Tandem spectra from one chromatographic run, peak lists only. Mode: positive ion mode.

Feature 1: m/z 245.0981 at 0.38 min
56.9655, 1000
71.0689, 482
53.0356, 427
56.9428, 273
100.9509, 238
84.9553, 237
82.9846, 107
116.9552, 42

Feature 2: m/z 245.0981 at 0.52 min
70.0652, 1000
90.8979, 156
72.9350, 147
71.0648, 111
56.9646, 96
84.0495, 32

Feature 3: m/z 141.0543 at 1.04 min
51.0165, 1000
50.0097, 551
77.0293, 344
68.9862, 193
65.0306, 183
83.0006, 157
62.0079, 133
91.0409, 121
86.0039, 119
75.0126, 105
52.0197, 93
89.0280, 42
63.0176, 33

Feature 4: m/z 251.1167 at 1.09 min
152.0435, 1000
192.0459, 806
139.0373, 766
140.0363, 394
205.0504, 376
178.0451, 358
166.0450, 344
153.0469, 318
151.0345, 296
181.0590, 294
165.0345, 285
179.0479, 281
177.0329, 269
154.0504, 267
127.0403, 247
115.0413, 214
165.0485, 207
164.0339, 188
163.0337, 176
191.0348, 158
193.0433, 152
204.0554, 141
56.0423, 137
76.0103, 121
113.0250, 120
194.0704, 118
218.0532, 117
65.0296, 107
213.0386, 98
180.0546, 95
128.0458, 92
168.0555, 91
67.9721, 84
191.0572, 82
235.0581, 80
206.0626, 74

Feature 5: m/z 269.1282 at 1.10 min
115.0402, 1000
167.0545, 822
139.0377, 668
151.0345, 645
140.0396, 557
152.0438, 540
77.0298, 524
166.0443, 486
164.0419, 461
165.0452, 414
153.0501, 407
180.0628, 371
141.0532, 354
128.0334, 323
191.0479, 312
179.0423, 303
127.0399, 268
154.0498, 257
141.0399, 223
192.0493, 210
193.0519, 210
90.0300, 195
89.0260, 189
116.0341, 179
103.0444, 176
195.0327, 173
168.0503, 158
192.0672, 158
101.0260, 151
168.0651, 140
205.0553, 139
163.0354, 133
75.0138, 131
207.0440, 123
55.0320, 122
51.0170, 116

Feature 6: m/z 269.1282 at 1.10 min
139.0378, 1000
166.0473, 502
164.0444, 387
165.0528, 367
127.0402, 327
192.0448, 322
140.0464, 314
128.0416, 311
152.0424, 303
115.0405, 302
77.0301, 297
205.0603, 254
168.0441, 252
194.0298, 241
180.0609, 223
193.0539, 218
192.0567, 217
179.0398, 214
141.0481, 206
207.0643, 204
155.0447, 191
151.0363, 187
167.0524, 180
117.0437, 179
154.0466, 174
153.0500, 158
89.0264, 156
103.0396, 145
78.0318, 127
129.0417, 124
168.0582, 123
178.0450, 120
51.0175, 108
191.0433, 103
101.0239, 97
126.0335, 95

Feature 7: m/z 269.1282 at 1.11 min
165.0477, 1000
139.0373, 931
77.0287, 863
166.0452, 764
154.0474, 749
152.0437, 707
115.0420, 698
127.0401, 675
141.0554, 605
140.0420, 567
167.0508, 546
192.0491, 464
138.0275, 421
180.0585, 417
178.0423, 398
164.0427, 385
151.0376, 331
207.0697, 303
191.0452, 269
153.0485, 265
69.0247, 260
65.0300, 257
206.0608, 253
126.0300, 245
128.0356, 234
193.0561, 233
89.0261, 231
155.0503, 227
177.0371, 219
129.0433, 198
150.0281, 187
192.0839, 184
168.0443, 174
140.0078, 172
208.0696, 165
142.0548, 159

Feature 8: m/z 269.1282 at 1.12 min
139.0375, 1000
140.0452, 792
167.0525, 570
166.0470, 538
152.0447, 493
168.0483, 327
115.0419, 278
127.0400, 274
180.0565, 264
128.0365, 242
178.0481, 207
205.0556, 194
165.0497, 186
207.0607, 163
209.0654, 152
153.0540, 143
151.0379, 141
181.0580, 140
141.0446, 130
79.0176, 117
193.0555, 108
194.0517, 106
193.0770, 102
77.0311, 100
130.0538, 95
142.0467, 93
60.9787, 89
164.0333, 88
206.0612, 81
143.0632, 79
190.0390, 73
116.0430, 67
92.0412, 64
156.0477, 51
192.0576, 47
127.1703, 47

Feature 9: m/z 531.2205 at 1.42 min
140.0512, 1000
96.0671, 713
81.0466, 343
128.0450, 319
121.0838, 203
387.1875, 184
208.9255, 166
58.9916, 164
287.0488, 159
176.0122, 159
326.1138, 155
193.1090, 149
139.9532, 131
150.9634, 128
247.0073, 123
328.0574, 121
141.0510, 121
212.0231, 109
71.0522, 108
121.0247, 108
91.0426, 91
317.0949, 86
188.0444, 82
95.0344, 81
173.0060, 79
226.0594, 75
175.0083, 71
137.0434, 67
162.0664, 67
131.0590, 60
193.9847, 49
313.0963, 38
168.0230, 37
126.0386, 33
328.3895, 25

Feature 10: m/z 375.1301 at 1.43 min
152.0743, 1000
59.0400, 659
81.0256, 619
115.0390, 538
230.0688, 502
69.0601, 501
187.0270, 468
271.0963, 379
67.0477, 357
143.0539, 330
205.0693, 324
53.0331, 302
128.0474, 298
171.0669, 297
212.0202, 253
142.0464, 234
83.0625, 222
120.0588, 212
56.9592, 183
79.0457, 176
119.9728, 169
196.0553, 166
189.0039, 156
123.0668, 150
98.9884, 137
182.0688, 136
129.8860, 107
144.9415, 60
91.1092, 54
55.0475, 51

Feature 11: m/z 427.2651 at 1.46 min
53.0382, 1000
137.0253, 649
146.0523, 444
109.0290, 442
81.0315, 410
105.0690, 385
56.0109, 359
200.1022, 294
81.0686, 263
91.0496, 244
68.0485, 239
74.0690, 232
228.9424, 230
266.0867, 222
175.0459, 201
77.0380, 196
151.9938, 189
113.0166, 188
69.0332, 181
101.0275, 180
119.0825, 157
311.1689, 139
55.0514, 137
55.0171, 135
143.0480, 122
102.9946, 108
150.1272, 94
194.0779, 80
174.0819, 75
97.9693, 73
269.1185, 67
57.0310, 64
72.0766, 62
166.0430, 50
199.0698, 46

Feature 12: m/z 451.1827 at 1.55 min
173.0709, 1000
215.0362, 700
141.0557, 562
130.0522, 392
140.0418, 315
157.0734, 249
106.0659, 234
269.0663, 230
347.0984, 225
112.9085, 190
169.0563, 169
57.0267, 164
69.0293, 49

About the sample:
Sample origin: Antarctic bacteria
Instrument: Agilent QTOF
Medium: CGA
Title: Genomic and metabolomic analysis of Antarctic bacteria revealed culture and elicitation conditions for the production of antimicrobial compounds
